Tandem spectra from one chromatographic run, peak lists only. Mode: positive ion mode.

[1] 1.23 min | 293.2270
{110.9769, 106}; {118.0573, 134}; {125.9966, 154}; {140.1077, 143}; {142.1275, 274}; {148.0058, 123}; {148.9586, 98}; {152.9871, 134}; {155.0883, 115}; {158.1158, 118}; {158.9299, 140}; {160.1345, 999}; {161.1343, 120}; {195.2235, 140}; {205.8696, 154}; {213.0108, 165}; {213.1638, 123}; {214.1554, 98}; {215.0589, 132}; {215.9117, 109}; {216.0842, 106}; {216.1661, 151}; {224.9708, 129}; {234.0972, 143}; {234.9900, 106}; {247.2223, 129}; {258.1131, 115}; {273.2192, 462}; {274.2160, 249}; {274.2597, 109}; {291.1556, 78}; {291.1821, 115}; {291.2174, 109}; {291.2763, 154}

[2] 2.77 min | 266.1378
{110.1091, 303}; {126.0505, 286}; {148.9054, 327}; {150.9493, 268}; {156.9924, 286}; {160.1213, 297}; {166.0972, 268}; {172.7941, 297}; {176.9455, 297}; {182.1008, 297}; {186.0905, 268}; {190.0795, 428}; {195.1072, 256}; {199.0452, 297}; {199.9753, 279}; {204.9889, 262}; {205.9500, 279}; {206.0899, 291}; {207.0965, 262}; {208.1170, 315}; {220.1231, 363}; {221.0850, 363}; {221.1116, 244}; {223.1308, 333}; {223.2200, 303}; {224.0680, 262}; {225.1156, 268}; {227.0349, 268}; {229.0840, 268}; {233.1186, 315}; {245.0847, 274}; {246.0480, 274}; {246.1287, 244}; {248.1433, 999}; {249.1504, 321}; {251.1927, 250}

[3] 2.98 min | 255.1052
{107.0904, 526}; {123.1127, 484}; {131.0854, 473}; {137.1400, 536}; {138.1062, 610}; {141.0442, 473}; {145.1034, 473}; {146.0642, 473}; {147.0396, 515}; {150.1194, 463}; {151.0756, 505}; {161.0921, 515}; {161.1299, 452}; {178.9465, 757}; {179.1463, 999}; {179.9603, 536}; {181.1598, 599}; {186.0553, 505}; {190.0631, 515}; {195.0822, 620}; {202.9971, 473}; {205.0944, 484}; {206.8275, 473}; {211.9832, 484}; {213.9289, 578}; {215.9356, 515}; {215.9824, 578}; {221.1245, 505}; {227.1100, 610}; {236.0623, 463}; {238.1577, 463}; {238.2498, 536}; {240.0990, 526}; {242.2339, 578}; {253.1391, 684}; {253.1755, 789}

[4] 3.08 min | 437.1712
{133.0584, 370}; {163.0725, 384}; {165.0934, 328}; {168.0746, 370}; {177.0538, 321}; {179.0342, 377}; {189.0919, 880}; {190.0914, 342}; {191.1093, 335}; {207.0943, 342}; {221.1120, 999}; {222.1199, 349}; {223.0652, 328}; {228.1302, 335}; {261.1444, 510}; {269.1357, 363}; {273.9833, 391}; {276.1842, 370}; {287.2095, 356}; {299.1599, 496}; {300.1889, 335}; {349.0992, 349}; {358.2036, 496}; {359.2083, 377}; {363.1666, 377}; {365.1256, 335}; {365.1544, 335}; {368.2266, 419}; {371.1812, 335}; {372.1195, 349}; {391.1782, 321}; {402.2017, 377}; {403.2025, 391}; {407.1885, 489}; {419.1772, 335}; {435.1908, 489}

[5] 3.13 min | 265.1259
{97.0965, 192}; {100.0475, 132}; {101.0690, 173}; {105.0742, 192}; {107.0246, 173}; {129.1066, 226}; {132.0439, 143}; {133.0999, 177}; {141.0608, 151}; {145.0992, 132}; {147.0807, 173}; {149.0715, 136}; {153.0023, 204}; {155.0046, 192}; {162.9763, 158}; {163.1109, 166}; {166.1691, 158}; {169.9449, 151}; {172.9904, 136}; {177.1336, 162}; {179.1011, 166}; {179.1544, 207}; {184.1228, 155}; {185.0878, 177}; {189.1372, 173}; {193.1254, 151}; {203.1077, 151}; {209.9927, 136}; {217.0766, 170}; {219.1371, 192}; {223.1102, 162}; {228.1426, 181}; {235.1645, 241}; {259.7690, 166}; {262.1086, 151}; {263.1278, 999}

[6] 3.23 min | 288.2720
{91.0552, 397}; {97.9647, 351}; {102.0954, 381}; {119.0853, 587}; {120.1010, 999}; {121.9716, 328}; {123.8819, 343}; {131.0829, 747}; {134.9953, 313}; {145.0629, 336}; {145.1230, 404}; {147.0803, 313}; {151.1080, 374}; {157.1018, 656}; {160.1336, 305}; {160.9453, 313}; {163.1181, 305}; {166.0610, 320}; {168.0900, 305}; {175.1081, 305}; {189.1231, 366}; {201.0852, 755}; {203.1129, 351}; {212.2383, 320}; {220.0741, 313}; {229.1077, 358}; {232.1414, 389}; {244.2596, 465}; {245.1808, 336}; {248.9636, 381}; {255.1682, 389}; {257.9246, 419}; {260.1757, 313}; {271.1695, 328}; {273.1898, 389}; {286.3119, 663}

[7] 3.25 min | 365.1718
{120.0567, 37}; {135.0418, 54}; {137.0978, 85}; {165.0941, 43}; {175.0713, 54}; {179.1035, 60}; {180.0766, 39}; {195.1006, 52}; {203.0592, 80}; {204.1237, 38}; {205.0837, 137}; {207.0999, 999}; {208.1033, 133}; {209.0993, 73}; {215.1467, 49}; {221.1155, 75}; {231.0785, 42}; {248.1041, 65}; {250.1089, 40}; {253.1227, 37}; {259.1257, 55}; {260.1186, 38}; {261.1470, 371}; {262.1508, 76}; {263.1269, 129}; {264.1315, 39}; {287.7088, 39}; {289.1775, 40}; {301.1368, 73}; {319.1517, 292}; {320.1540, 69}; {331.1890, 103}; {332.1836, 47}; {343.2101, 44}; {362.2194, 40}; {363.1832, 58}

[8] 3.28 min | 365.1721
{61.9523, 24}; {124.0793, 22}; {132.9920, 21}; {135.0424, 30}; {147.0436, 23}; {163.0702, 30}; {165.0518, 31}; {165.0911, 26}; {189.0496, 21}; {195.1007, 72}; {197.1104, 24}; {204.1041, 32}; {205.0851, 131}; {205.1229, 31}; {206.0882, 38}; {207.0996, 999}; {208.1032, 107}; {211.0607, 26}; {217.1242, 29}; {221.1153, 27}; {222.1306, 25}; {248.1529, 21}; {257.1461, 21}; {260.1392, 55}; {261.1466, 161}; {262.1466, 31}; {280.1032, 23}; {290.1915, 22}; {293.0453, 25}; {301.1436, 39}; {317.1346, 31}; {319.1516, 201}; {320.1570, 51}; {331.1876, 106}; {349.2026, 32}; {363.1772, 43}

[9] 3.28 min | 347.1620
{133.0999, 352}; {141.1057, 360}; {149.0553, 688}; {150.0609, 426}; {154.9872, 393}; {166.0998, 369}; {169.0590, 532}; {189.0912, 352}; {193.0231, 426}; {193.0452, 360}; {195.1072, 311}; {199.1111, 393}; {205.1201, 344}; {207.0962, 999}; {208.0970, 344}; {219.0634, 344}; {227.1400, 336}; {235.1004, 344}; {249.1474, 360}; {255.0448, 393}; {256.2600, 328}; {257.1589, 336}; {257.1940, 328}; {259.1312, 500}; {267.1020, 352}; {276.1416, 360}; {289.1317, 401}; {290.1102, 328}; {294.2215, 409}; {305.0867, 409}; {313.1668, 385}; {313.1914, 319}; {329.1780, 590}; {344.9193, 377}; {345.1361, 360}; {345.1737, 418}

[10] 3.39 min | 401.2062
{133.1065, 403}; {134.9791, 394}; {135.1086, 429}; {149.1505, 377}; {155.0884, 429}; {211.1469, 342}; {212.1107, 438}; {213.1028, 500}; {221.1496, 403}; {244.1787, 394}; {251.1039, 473}; {253.0433, 333}; {255.0887, 421}; {259.0985, 455}; {262.0885, 342}; {263.1267, 429}; {273.1801, 350}; {281.1323, 403}; {296.2822, 377}; {301.1442, 447}; {303.2262, 342}; {308.2075, 455}; {310.2331, 561}; {323.1982, 473}; {324.1969, 333}; {327.0762, 377}; {339.1748, 394}; {341.2124, 999}; {341.2555, 368}; {343.1975, 429}; {379.1329, 394}; {381.2044, 359}; {383.2156, 394}; {384.2324, 386}; {384.9893, 412}; {399.2239, 377}

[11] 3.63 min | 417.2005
{166.0636, 168}; {180.9399, 164}; {183.0656, 155}; {191.1174, 149}; {215.1174, 174}; {243.1757, 164}; {247.1068, 152}; {261.0558, 146}; {272.1028, 189}; {285.1530, 267}; {287.1218, 158}; {297.1868, 255}; {308.1483, 155}; {311.1907, 140}; {313.2103, 133}; {323.1698, 161}; {325.1844, 497}; {326.1846, 158}; {336.2255, 143}; {355.1732, 174}; {357.1628, 360}; {357.2021, 369}; {358.2075, 276}; {359.2161, 255}; {381.2745, 143}; {383.1873, 388}; {384.1831, 146}; {385.1946, 509}; {398.2016, 155}; {399.2153, 242}; {400.2219, 196}; {413.2609, 137}; {414.2101, 137}; {414.2717, 208}; {415.2079, 999}; {415.3383, 192}

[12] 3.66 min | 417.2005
{147.0611, 115}; {149.0228, 177}; {165.0577, 106}; {187.1204, 115}; {213.0624, 108}; {256.1769, 113}; {299.1627, 281}; {323.1808, 108}; {325.1786, 204}; {329.1090, 131}; {339.1949, 242}; {340.1959, 152}; {341.1750, 161}; {341.2104, 246}; {343.1938, 336}; {350.0069, 106}; {354.1955, 140}; {355.1884, 133}; {357.1522, 179}; {357.1996, 569}; {358.2120, 267}; {379.1285, 115}; {383.1840, 546}; {384.1393, 115}; {384.1844, 190}; {384.2119, 181}; {385.1963, 999}; {386.2015, 171}; {387.2194, 111}; {397.1919, 300}; {399.2196, 336}; {400.2205, 394}; {401.2252, 208}; {413.2612, 125}; {414.2755, 167}; {415.2080, 936}

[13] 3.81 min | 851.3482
{161.0945, 65}; {186.2316, 57}; {192.1091, 81}; {253.0248, 66}; {293.1167, 68}; {297.1361, 57}; {303.1159, 57}; {341.2047, 79}; {359.2120, 57}; {373.1299, 73}; {391.0094, 73}; {411.8148, 58}; {435.1990, 68}; {437.1926, 999}; {438.1999, 396}; {438.8298, 57}; {439.2000, 182}; {440.1645, 63}; {445.0826, 58}; {454.1694, 60}; {465.0712, 57}; {480.1394, 68}; {494.1511, 57}; {503.0135, 66}; {537.1140, 71}; {565.1352, 60}; {585.1836, 79}; {705.9714, 84}; {732.9673, 70}; {775.3054, 65}; {801.9772, 70}

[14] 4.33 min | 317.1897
{117.0716, 68}; {124.1191, 66}; {125.0629, 92}; {133.1021, 73}; {143.0811, 78}; {149.1264, 78}; {161.0919, 68}; {162.9703, 84}; {167.0678, 84}; {171.1179, 95}; {173.1315, 87}; {185.0957, 80}; {189.0878, 65}; {215.0447, 106}; {215.1527, 95}; {217.0801, 72}; {225.0577, 78}; {229.1712, 89}; {233.1094, 68}; {237.9120, 85}; {239.9200, 92}; {240.9959, 90}; {243.1046, 73}; {248.9368, 73}; {269.2227, 66}; {273.2397, 68}; {275.1990, 82}; {279.2203, 80}; {287.1592, 72}; {297.1909, 133}; {297.2526, 72}; {299.2488, 138}; {301.2068, 70}; {315.1032, 72}; {315.2232, 999}; {315.2790, 66}

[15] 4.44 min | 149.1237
{105.9528, 120}; {107.0698, 133}; {116.0064, 233}; {120.0785, 137}; {124.1125, 229}; {132.0027, 140}; {134.0948, 294}; {135.1042, 999}

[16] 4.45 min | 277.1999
{105.0704, 180}; {107.0850, 238}; {109.1004, 238}; {117.0694, 149}; {121.1030, 839}; {123.1169, 137}; {133.1045, 281}; {135.1167, 999}; {139.0733, 146}; {143.0762, 137}; {147.1177, 222}; {149.0243, 168}; {149.1318, 379}; {157.1025, 135}; {159.0404, 140}; {163.1458, 497}; {171.1174, 165}; {173.1314, 238}; {175.1398, 135}; {177.1571, 140}; {183.2380, 132}; {193.1250, 135}; {195.1406, 143}; {197.1297, 146}; {200.1974, 163}; {201.1331, 137}; {207.1335, 135}; {215.1759, 135}; {217.1691, 146}; {221.1560, 345}; {235.1663, 222}; {241.1620, 149}; {241.1934, 188}; {259.2062, 227}; {275.1552, 165}; {275.2014, 373}

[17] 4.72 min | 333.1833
{116.9898, 64}; {117.0759, 95}; {131.0056, 59}; {137.1305, 79}; {165.0884, 59}; {174.0935, 51}; {179.1062, 61}; {191.1011, 66}; {202.1616, 54}; {205.1276, 67}; {216.1138, 57}; {217.1123, 73}; {223.1545, 70}; {245.1126, 80}; {246.1594, 999}; {247.1659, 101}; {275.1803, 51}; {278.1560, 155}; {287.2063, 67}; {295.0100, 82}; {299.2006, 54}; {311.1208, 56}; {313.1737, 70}; {315.1886, 56}; {331.1819, 54}; {331.2529, 66}

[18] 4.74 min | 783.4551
{137.0908, 69}; {159.1193, 84}; {164.1133, 66}; {165.1318, 61}; {174.1459, 65}; {175.1460, 63}; {201.1608, 70}; {215.1408, 59}; {268.1365, 61}; {289.1665, 80}; {300.2026, 66}; {325.2236, 190}; {327.2286, 102}; {328.2000, 59}; {328.2340, 107}; {335.0692, 58}; {342.2083, 61}; {343.2206, 132}; {360.2210, 123}; {372.0657, 75}; {373.2371, 70}; {385.2351, 113}; {386.2354, 195}; {387.2458, 129}; {390.2383, 73}; {401.2278, 135}; {402.2456, 59}; {403.2446, 999}; {404.2465, 260}; {405.2141, 89}; {405.2504, 139}; {415.1478, 73}; {419.2333, 58}; {443.2456, 58}; {573.2938, 63}; {725.2789, 63}

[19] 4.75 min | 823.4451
{123.1213, 67}; {133.0997, 56}; {143.0905, 56}; {145.1013, 64}; {151.1154, 63}; {161.1297, 63}; {163.1080, 61}; {166.0867, 80}; {187.1475, 60}; {249.1501, 68}; {267.2186, 60}; {285.2203, 57}; {302.1850, 59}; {325.2129, 93}; {327.1957, 65}; {327.2227, 133}; {343.2218, 76}; {344.1985, 65}; {364.2517, 59}; {371.2296, 68}; {383.2164, 244}; {385.2371, 172}; {385.2785, 61}; {386.2514, 99}; {401.2264, 112}; {403.2438, 999}; {403.3195, 77}; {404.2496, 172}; {405.2517, 96}; {420.2548, 69}; {430.9506, 59}; {441.2666, 68}; {462.2775, 67}; {486.3140, 59}; {678.9419, 61}; {821.4178, 59}

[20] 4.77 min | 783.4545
{149.0535, 53}; {163.1082, 90}; {169.1003, 54}; {175.0083, 62}; {227.1698, 51}; {231.0817, 50}; {236.1568, 50}; {257.2895, 55}; {267.1961, 51}; {286.1823, 50}; {299.2350, 60}; {325.2107, 130}; {327.2286, 160}; {328.2291, 89}; {342.2564, 51}; {343.2229, 150}; {344.2579, 64}; {359.2243, 72}; {360.2174, 61}; {361.2325, 88}; {361.3228, 50}; {368.2078, 55}; {385.2317, 282}; {386.2403, 159}; {387.2427, 77}; {391.2270, 51}; {401.2346, 90}; {403.2463, 999}; {404.2515, 361}; {405.2471, 130}; {406.2491, 97}; {421.2264, 54}; {423.1641, 54}; {430.2161, 51}; {692.2836, 64}; {781.4274, 54}

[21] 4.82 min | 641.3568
{125.0562, 34}; {145.0251, 36}; {181.1275, 35}; {187.0715, 34}; {191.1067, 34}; {206.1270, 36}; {207.0983, 206}; {208.1026, 36}; {221.0465, 34}; {223.1375, 74}; {227.0973, 70}; {229.0806, 35}; {236.1385, 40}; {245.1500, 45}; {246.1599, 139}; {255.1273, 34}; {257.1128, 59}; {263.1271, 33}; {287.1599, 112}; {298.1520, 45}; {315.1554, 34}; {315.1949, 99}; {316.1989, 34}; {317.1506, 34}; {325.1768, 34}; {331.1885, 160}; {332.1898, 50}; {333.2042, 999}; {334.2083, 210}; {337.1759, 62}; {338.1747, 41}; {349.1961, 49}; {350.1839, 39}; {355.1865, 220}; {359.2210, 66}; {507.1269, 36}

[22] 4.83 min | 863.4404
{181.1007, 80}; {187.1449, 68}; {195.1071, 52}; {227.0169, 104}; {231.9384, 59}; {244.1337, 54}; {246.0792, 59}; {260.0125, 56}; {268.1466, 71}; {282.9069, 59}; {323.1978, 126}; {324.1974, 104}; {383.2194, 447}; {384.2292, 155}; {385.2250, 64}; {401.2383, 71}; {413.1158, 64}; {438.2132, 54}; {439.2675, 65}; {441.3011, 113}; {443.2404, 999}; {443.3431, 61}; {444.1932, 55}; {444.2430, 200}; {445.2613, 64}; {460.1801, 62}; {461.1451, 61}; {461.2419, 135}; {463.2405, 62}; {477.2447, 58}; {484.3005, 81}; {493.2448, 71}; {529.2903, 58}; {556.2222, 64}; {556.9731, 70}; {690.4528, 56}

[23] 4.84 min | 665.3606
{118.0034, 76}; {159.0406, 65}; {187.0672, 73}; {188.0704, 74}; {197.0461, 63}; {228.1214, 84}; {229.0826, 213}; {231.0843, 91}; {245.0784, 89}; {257.1141, 63}; {268.1424, 136}; {269.1069, 62}; {279.1416, 70}; {283.1369, 67}; {285.1497, 62}; {309.1374, 93}; {331.1842, 66}; {337.1736, 230}; {338.1686, 70}; {353.1743, 67}; {355.1859, 999}; {356.1898, 228}; {356.6788, 70}; {357.2014, 96}; {359.2167, 399}; {359.2610, 77}; {360.2225, 66}; {378.2354, 78}; {381.1546, 66}; {385.1814, 62}; {403.2424, 76}; {404.2435, 70}; {424.2412, 71}; {458.2701, 69}; {479.2614, 66}; {663.4030, 81}

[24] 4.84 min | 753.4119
{129.9738, 68}; {135.9774, 61}; {163.1184, 68}; {206.1316, 71}; {207.0997, 227}; {246.1586, 199}; {247.1597, 86}; {249.1190, 72}; {263.1756, 81}; {286.1680, 66}; {287.1598, 62}; {288.1761, 62}; {315.1995, 89}; {323.2005, 128}; {324.1999, 109}; {331.2193, 86}; {333.2030, 959}; {334.2114, 379}; {335.2167, 110}; {336.2578, 105}; {337.1121, 68}; {359.2195, 103}; {371.2607, 74}; {375.2054, 104}; {377.2308, 98}; {383.2201, 412}; {384.2221, 217}; {405.2482, 67}; {442.2414, 66}; {442.2913, 87}; {443.2419, 999}; {444.2459, 432}; {445.2447, 118}; {461.2599, 93}; {477.2317, 67}; {571.3574, 65}

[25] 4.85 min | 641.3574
{93.0155, 22}; {205.1216, 45}; {206.1259, 43}; {207.0999, 130}; {208.1055, 42}; {229.0786, 21}; {230.0850, 24}; {235.1257, 22}; {246.1607, 162}; {247.1647, 29}; {286.1491, 24}; {287.1614, 81}; {288.1630, 40}; {309.1427, 23}; {315.1923, 108}; {316.1938, 57}; {317.2038, 23}; {331.1836, 87}; {333.2042, 999}; {334.2083, 194}; {337.1754, 33}; {355.1856, 103}; {356.1924, 22}

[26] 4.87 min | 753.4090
{205.1199, 56}; {206.1258, 94}; {207.0984, 119}; {229.0689, 72}; {231.1120, 62}; {235.1704, 64}; {246.1630, 172}; {247.1674, 63}; {257.1269, 62}; {275.1696, 76}; {287.1590, 177}; {315.1950, 90}; {316.2021, 72}; {325.1690, 64}; {331.1876, 58}; {333.2039, 999}; {334.2048, 306}; {336.2091, 59}; {336.2578, 91}; {351.2178, 74}; {364.2103, 58}; {377.1876, 60}; {383.2185, 731}; {384.2166, 89}; {385.2248, 76}; {402.2260, 60}; {437.1227, 60}; {441.2927, 67}; {442.7185, 73}; {443.2393, 743}; {444.2462, 162}; {445.2441, 99}; {446.2460, 85}; {461.2592, 90}; {501.3059, 67}; {544.7812, 83}

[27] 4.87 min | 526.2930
{119.0909, 563}; {143.1073, 551}; {174.0332, 627}; {178.0827, 602}; {179.0078, 653}; {181.1516, 653}; {186.0932, 538}; {195.0960, 614}; {199.1451, 563}; {217.1169, 653}; {217.1563, 538}; {223.1326, 999}; {228.9816, 717}; {237.0719, 640}; {245.0784, 589}; {257.0542, 730}; {271.1031, 551}; {275.1971, 627}; {277.2368, 653}; {279.2313, 602}; {287.1694, 717}; {288.1141, 627}; {329.2515, 589}; {331.1836, 602}; {338.1722, 653}; {344.2026, 602}; {349.1947, 704}; {349.2594, 653}; {392.2890, 551}; {395.1985, 704}; {431.2691, 576}; {445.2505, 551}; {473.3670, 614}; {489.2982, 576}; {507.2972, 704}; {510.4163, 602}

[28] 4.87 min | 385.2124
{93.0884, 81}; {114.9481, 57}; {139.1133, 75}; {149.0961, 76}; {151.0373, 73}; {155.0416, 71}; {155.0862, 79}; {173.0897, 59}; {187.1640, 87}; {203.0679, 79}; {207.1009, 145}; {208.1026, 73}; {211.0577, 73}; {217.0860, 91}; {230.0818, 68}; {243.2412, 62}; {246.1198, 56}; {255.0542, 60}; {269.2293, 78}; {283.0843, 57}; {286.1790, 83}; {287.1997, 67}; {293.2189, 56}; {301.1310, 59}; {303.2891, 56}; {307.0740, 65}; {309.2051, 999}; {310.2078, 57}; {319.2231, 56}; {325.1674, 65}; {325.2013, 70}; {347.1341, 65}; {348.2896, 57}; {351.1880, 91}; {366.2768, 118}; {369.2509, 59}

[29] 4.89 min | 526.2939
{143.0883, 409}; {149.0925, 523}; {151.1107, 495}; {153.0932, 457}; {155.0862, 419}; {157.0971, 409}; {159.1109, 419}; {161.1375, 428}; {164.1084, 495}; {173.0740, 400}; {188.0661, 438}; {207.1023, 390}; {222.1186, 438}; {226.0827, 457}; {227.1729, 447}; {233.0822, 419}; {235.1689, 799}; {244.1295, 409}; {249.1065, 419}; {255.0734, 552}; {263.1402, 381}; {263.1950, 467}; {275.0813, 390}; {275.2000, 400}; {277.2199, 999}; {278.1553, 400}; {279.2381, 514}; {349.2409, 381}; {361.2374, 371}; {362.2463, 438}; {390.2392, 628}; {391.2535, 371}; {404.2996, 400}; {444.1766, 371}; {489.3027, 371}; {508.3734, 371}

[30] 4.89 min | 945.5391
{211.0667, 127}; {223.0718, 192}; {229.0764, 377}; {241.0735, 127}; {247.0836, 237}; {251.0958, 159}; {255.0907, 153}; {268.1441, 177}; {269.1058, 200}; {279.1321, 138}; {291.1286, 282}; {297.1405, 202}; {307.1643, 125}; {309.1422, 151}; {325.1678, 233}; {331.1598, 992}; {332.1609, 330}; {333.1630, 144}; {337.1763, 129}; {343.1792, 241}; {349.1689, 999}; {350.1742, 192}; {355.1893, 398}; {365.1601, 123}; {367.1778, 327}; {368.1909, 149}; {423.2084, 213}; {433.2289, 196}; {447.2427, 146}; {491.2650, 157}; {503.2694, 235}; {504.2638, 142}; {526.3211, 189}; {635.3723, 239}; {641.3831, 153}; {663.3865, 127}

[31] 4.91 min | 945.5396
{147.0057, 112}; {211.0639, 176}; {223.0629, 122}; {229.0746, 295}; {241.0733, 162}; {247.0870, 152}; {257.1119, 133}; {259.0807, 148}; {269.1099, 279}; {273.1204, 148}; {291.1251, 134}; {297.1398, 176}; {307.1645, 210}; {309.1339, 198}; {325.1673, 245}; {329.1524, 121}; {331.1576, 593}; {347.1387, 193}; {349.1693, 999}; {350.1702, 215}; {353.1585, 146}; {355.1861, 126}; {367.1772, 327}; {383.1733, 126}; {423.1919, 148}; {428.2046, 143}; {503.2542, 169}; {504.2792, 122}; {526.3253, 246}; {543.3065, 167}; {559.3159, 112}; {635.3873, 219}; {636.3841, 138}; {641.3836, 158}; {642.3594, 119}; {659.3831, 121}

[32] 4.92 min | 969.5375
{211.0620, 122}; {223.0605, 143}; {229.0783, 205}; {241.0738, 115}; {251.0982, 367}; {252.1078, 121}; {253.0989, 105}; {268.1335, 138}; {269.1107, 257}; {273.1147, 184}; {277.1070, 124}; {279.0883, 164}; {281.1094, 100}; {287.1186, 158}; {291.1287, 238}; {292.1276, 114}; {309.1374, 348}; {331.1572, 999}; {332.1612, 131}; {333.1762, 260}; {337.1760, 215}; {349.1701, 892}; {350.1675, 226}; {355.1886, 193}; {367.1814, 393}; {368.1770, 126}; {369.1795, 115}; {371.1534, 121}; {503.2782, 100}; {543.2991, 226}; {545.2753, 129}; {583.3320, 179}; {639.3582, 107}; {641.3725, 172}; {659.3722, 140}; {663.3622, 146}

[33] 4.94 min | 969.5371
{211.0642, 105}; {223.0650, 150}; {229.0782, 202}; {251.0962, 206}; {269.1048, 178}; {291.1268, 464}; {309.1353, 205}; {313.1457, 124}; {331.1562, 939}; {332.1628, 277}; {337.1776, 109}; {349.1681, 999}; {350.1702, 204}; {351.1769, 112}; {353.1693, 126}; {355.1837, 244}; {356.1737, 100}; {367.1808, 485}; {384.1783, 102}; {395.1735, 100}; {503.2692, 196}; {515.2663, 159}; {533.2687, 99}; {543.3010, 254}; {544.3135, 104}; {583.3321, 175}; {623.3603, 204}; {624.3625, 156}; {639.3492, 123}; {641.3737, 382}; {659.3775, 219}; {660.3849, 188}; {661.4079, 101}; {663.3780, 193}; {665.3964, 312}; {687.3831, 203}

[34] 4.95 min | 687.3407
{120.0938, 93}; {166.0836, 119}; {189.1561, 86}; {195.9778, 95}; {207.0591, 79}; {207.1106, 95}; {209.1283, 81}; {253.0594, 76}; {269.1135, 108}; {271.1094, 83}; {273.0949, 77}; {287.0815, 76}; {299.1933, 136}; {303.1938, 88}; {304.2078, 88}; {305.0706, 96}; {309.2059, 134}; {325.2046, 79}; {331.1558, 76}; {333.1960, 134}; {334.1195, 74}; {349.2257, 96}; {356.1879, 77}; {361.1147, 83}; {375.2209, 248}; {376.2439, 999}; {376.3146, 98}; {377.0791, 113}; {377.2437, 325}; {378.2349, 91}; {379.1906, 127}; {380.1943, 98}; {402.2297, 88}; {403.2440, 187}; {545.3801, 79}; {667.2770, 84}

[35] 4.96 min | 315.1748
{93.0654, 237}; {107.0451, 246}; {119.0865, 417}; {143.0858, 298}; {145.0391, 251}; {149.0972, 246}; {158.1185, 251}; {163.1125, 454}; {171.1012, 237}; {174.1382, 265}; {183.1156, 246}; {185.1326, 384}; {195.1488, 294}; {203.1403, 289}; {205.1655, 275}; {207.0984, 999}; {223.1456, 265}; {229.0826, 762}; {230.1240, 284}; {235.1277, 450}; {240.1821, 246}; {245.1560, 284}; {246.1578, 478}; {247.1316, 279}; {251.0538, 261}; {253.1421, 308}; {259.2046, 313}; {263.1820, 440}; {275.2035, 294}; {277.2138, 289}; {293.2154, 289}; {295.1468, 256}; {298.2241, 256}; {299.1954, 516}; {313.1966, 412}; {313.2303, 246}

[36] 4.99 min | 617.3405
{116.9639, 41}; {149.0923, 35}; {153.0906, 40}; {172.0911, 48}; {190.1040, 36}; {206.1237, 67}; {207.1000, 419}; {208.1040, 116}; {208.1283, 43}; {217.1215, 38}; {229.0826, 74}; {246.1214, 66}; {247.1328, 228}; {248.1294, 42}; {259.1724, 35}; {279.1241, 39}; {287.1618, 99}; {288.1747, 41}; {307.1364, 47}; {308.1764, 40}; {309.2055, 535}; {310.2106, 61}; {315.1923, 221}; {316.2031, 155}; {331.1564, 76}; {331.1855, 109}; {333.1517, 64}; {333.2040, 999}; {334.2068, 176}; {335.2295, 35}; {347.1318, 71}; {349.1679, 71}; {351.1728, 68}; {435.2276, 47}; {529.0519, 39}; {572.1418, 38}

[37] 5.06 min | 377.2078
{150.0680, 203}; {163.0776, 147}; {170.0562, 147}; {179.0636, 144}; {179.1168, 161}; {193.1223, 175}; {195.1292, 151}; {196.0279, 182}; {197.0711, 175}; {199.0618, 175}; {222.0146, 147}; {223.0683, 161}; {223.1307, 161}; {231.0906, 165}; {233.1609, 242}; {245.1499, 165}; {251.1136, 158}; {275.1572, 294}; {275.1932, 154}; {276.1677, 161}; {288.1801, 193}; {289.1178, 151}; {289.1717, 151}; {290.2047, 249}; {301.1712, 165}; {303.1295, 189}; {315.1411, 158}; {315.1919, 154}; {331.1878, 999}; {332.1912, 585}; {333.1469, 238}; {333.1848, 238}; {348.2374, 151}; {349.1662, 193}; {361.1813, 266}; {375.2108, 410}

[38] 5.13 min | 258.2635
{71.8981, 307}; {95.0865, 484}; {105.0699, 315}; {133.1089, 330}; {137.1304, 315}; {147.1128, 307}; {158.1059, 422}; {159.0831, 453}; {162.1389, 346}; {173.1314, 323}; {175.0608, 277}; {176.9877, 284}; {181.9584, 369}; {195.1264, 323}; {208.1225, 392}; {209.1082, 338}; {225.1113, 338}; {236.0314, 369}; {239.1532, 323}; {240.0987, 415}; {240.2590, 292}; {242.1624, 323}; {243.0734, 400}; {243.1237, 315}; {256.1100, 361}; {256.2605, 999}; {256.2950, 653}

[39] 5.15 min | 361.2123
{133.0632, 159}; {133.0999, 113}; {135.0023, 137}; {152.0756, 128}; {155.1083, 131}; {173.1287, 150}; {182.1114, 131}; {188.0768, 128}; {189.0931, 174}; {190.0985, 131}; {203.1839, 159}; {223.1496, 220}; {225.1202, 131}; {232.0746, 165}; {234.1553, 180}; {239.1470, 131}; {243.0889, 128}; {243.1262, 168}; {250.0711, 128}; {261.1427, 150}; {275.1698, 241}; {276.1720, 144}; {277.1107, 125}; {286.1821, 116}; {301.2170, 159}; {303.1849, 128}; {303.2404, 116}; {315.1446, 131}; {317.2213, 140}; {320.0694, 168}; {321.1439, 165}; {331.2382, 128}; {333.1710, 131}; {339.1275, 165}; {358.2238, 125}; {359.2224, 999}

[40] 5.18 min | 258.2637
{91.0573, 530}; {107.0843, 446}; {109.0968, 506}; {129.0547, 614}; {133.0838, 506}; {154.9798, 650}; {155.0739, 458}; {162.9737, 542}; {170.0979, 662}; {181.1169, 662}; {182.1009, 482}; {189.1645, 458}; {196.9652, 590}; {197.0574, 482}; {204.0814, 518}; {208.1429, 674}; {211.0983, 626}; {213.0772, 554}; {214.9895, 469}; {216.0701, 710}; {219.0693, 458}; {220.8012, 506}; {224.2140, 554}; {225.0992, 554}; {225.1083, 469}; {228.1095, 722}; {231.1121, 446}; {231.9416, 614}; {239.1461, 674}; {243.2041, 482}; {246.1512, 458}; {256.1104, 566}; {256.2669, 494}; {256.2993, 999}

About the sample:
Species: Cyanobacteria
Instrument: maXis
Preparation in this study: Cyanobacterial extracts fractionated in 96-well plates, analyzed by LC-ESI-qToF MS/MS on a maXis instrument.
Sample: method: LC-ESI-qToF MS/MS, maXis
Study: Cyanobacteria
MassIVE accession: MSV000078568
